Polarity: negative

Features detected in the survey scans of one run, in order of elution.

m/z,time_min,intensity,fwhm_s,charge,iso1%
446.684,8.26,1.7e1,14,-,-
430.780,8.26,1.6e1,9,-,-
530.688,8.26,1.5e1,10,-,-
243.853,8.28,1.6e1,16,-,-
540.707,8.28,1.6e1,12,-,-
117.922,8.28,1.2e1,9,-,-
242.846,8.30,2.4e1,9,-,-
344.842,8.32,2.6e1,10,-,-
123.965,8.32,9.1e0,15,-,-
192.923,8.32,8.2e0,8,-,-
220.814,8.33,2.3e1,9,-,-
340.855,8.33,2.0e1,8,-,-
188.880,8.33,1.9e1,30,-,-
503.716,8.33,1.4e1,12,-,-
335.784,8.33,1.3e1,8,-,-
137.005,8.35,2.4e1,63,-,-
176.853,8.35,2.1e1,29,-,-
258.817,8.35,1.8e1,8,-,-
101.964,8.35,1.7e1,32,-,-
420.774,8.35,1.6e1,10,-,-
449.673,8.35,1.4e1,8,-,-
204.882,8.37,1.7e1,6,-,-
528.674,8.37,1.6e1,11,-,-
187.879,8.37,1.4e1,7,-,-
298.788,8.38,2.1e1,9,-,-
430.794,8.38,1.6e1,14,-,-
562.692,8.40,1.5e1,11,-,-
491.708,8.40,9.1e0,10,-,-
429.787,8.43,2.7e1,26,-,-
530.679,8.43,1.9e1,4,-,-
254.838,8.45,1.4e1,12,-,-
554.653,8.45,1.3e1,11,-,-
488.665,8.45,1.1e1,12,-,-
260.816,8.47,2.7e1,15,-,-
443.666,8.47,1.4e1,7,-,-
145.891,8.49,2.3e1,11,-,-
401.796,8.49,2.2e1,22,-,-
359.719,8.49,2.1e1,5,-,-
234.864,8.50,1.5e1,20,-,-
432.755,8.50,1.0e1,6,-,-
